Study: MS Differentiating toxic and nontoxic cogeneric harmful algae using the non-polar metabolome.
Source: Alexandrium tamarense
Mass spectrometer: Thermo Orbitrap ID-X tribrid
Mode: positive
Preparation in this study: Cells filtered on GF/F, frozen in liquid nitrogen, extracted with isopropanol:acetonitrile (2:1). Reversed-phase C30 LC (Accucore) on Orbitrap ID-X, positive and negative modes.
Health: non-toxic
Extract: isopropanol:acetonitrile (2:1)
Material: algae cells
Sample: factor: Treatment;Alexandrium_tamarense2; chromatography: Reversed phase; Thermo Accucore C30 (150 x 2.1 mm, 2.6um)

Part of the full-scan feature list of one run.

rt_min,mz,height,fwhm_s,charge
7.75,824.770,2.6e6,6,-
7.75,956.770,1.5e6,6,1
7.75,1591.381,1.5e6,4,1
7.75,894.812,1.1e6,5,-
7.75,959.782,9.5e5,7,-
7.75,856.730,8.4e5,8,-
7.75,665.587,7.9e5,4,-
7.75,972.837,7.6e5,5,-
7.75,923.710,5.8e6,7,1
7.75,1919.507,5.1e6,4,1
7.75,1078.880,4.4e6,4,1
7.75,880.739,2.3e6,4,1
7.75,974.817,2.3e6,6,1
7.75,1022.817,1.8e6,4,1
7.75,999.741,1.7e6,6,1
7.75,1825.434,1.5e6,4,-
7.75,1005.858,1.4e6,4,-
7.75,623.503,1.4e6,3,-
7.75,745.632,1.0e6,4,-
7.75,1146.848,8.3e5,3,1
7.75,1011.820,8.0e5,5,-
7.75,1850.947,7.4e5,12,-
7.76,810.755,5.6e6,4,1
7.76,836.771,2.8e6,7,1
7.76,825.774,2.4e6,3,-
7.76,1024.833,1.9e6,3,1
7.76,850.786,1.6e6,7,-
7.76,1875.449,1.4e6,4,1
7.76,1050.848,9.5e5,4,-
7.77,973.725,5.4e6,6,1
7.77,1945.522,3.0e6,4,-
7.77,173.448,2.2e6,10,-
7.77,1446.076,1.7e6,4,1
7.77,1110.869,1.2e6,9,1
7.77,1030.871,1.1e6,7,-
7.79,1134.870,5.9e6,7,1
7.79,986.817,1.7e6,3,1
7.79,1436.161,1.2e6,5,-
7.79,851.789,7.5e5,7,-
7.80,1693.425,2.5e6,10,-
7.80,1695.435,1.9e6,3,-
7.80,1644.416,1.8e6,4,-
7.80,1618.400,1.7e6,4,1
7.80,1567.381,9.6e5,3,1
7.80,1440.443,7.8e5,4,-
7.80,771.648,7.6e5,5,-
7.80,1516.354,7.4e5,3,-
7.81,876.802,6.2e6,4,1
7.81,820.739,2.0e6,4,1
7.82,926.817,5.6e6,5,1
7.82,847.679,3.5e6,4,1
7.82,1572.429,3.5e6,4,1
7.82,797.663,3.2e6,3,1
7.82,1498.109,2.2e6,6,1
7.82,848.770,1.3e6,4,1
7.82,875.701,8.0e5,9,-
7.83,1160.885,3.6e6,9,-
7.83,492.405,1.4e6,7,1
7.83,1022.890,1.0e6,5,1
7.83,871.758,1.0e6,4,-
7.83,1046.817,9.8e5,4,1
7.83,898.786,8.6e5,4,-
7.83,1090.880,7.6e5,7,1
7.83,1600.439,7.3e5,3,1
7.84,928.775,5.2e6,4,1
7.85,946.786,2.4e6,4,1
7.86,1148.864,5.3e6,3,1
7.86,478.389,3.7e6,7,1
7.86,1161.889,2.7e6,9,-
7.86,974.853,1.9e6,3,1
7.86,925.726,1.6e6,3,1
7.86,1461.184,1.2e6,4,1
7.86,949.805,1.1e6,2,-
7.86,1113.889,1.0e6,14,-
7.86,1487.200,9.9e5,4,1
7.86,1006.870,8.9e5,3,-
7.86,916.776,7.9e5,2,1
7.87,990.848,5.8e6,3,1
7.87,1136.885,5.0e6,8,1
7.87,1040.864,4.7e6,3,1
7.87,906.755,4.6e6,5,1
7.87,1004.864,3.3e6,3,-
7.87,1054.880,2.7e6,3,1
7.87,830.724,2.7e6,3,1
7.87,932.770,2.7e6,4,1
7.87,880.718,2.5e6,3,1
7.87,857.743,2.4e6,4,-
7.87,866.781,2.2e6,4,1
7.87,988.869,1.5e6,3,1
7.87,975.741,1.3e6,3,1
7.87,948.802,7.8e5,3,-
7.87,962.875,7.5e5,4,1
7.87,946.777,3.5e6,4,1
7.87,876.765,3.3e6,4,1
7.87,849.694,3.2e6,6,1
7.87,892.797,3.0e6,5,1
7.87,1072.833,1.8e6,3,1
7.87,900.800,1.1e6,7,1
7.87,840.765,1.1e6,7,1
7.88,1848.510,1.2e6,4,-
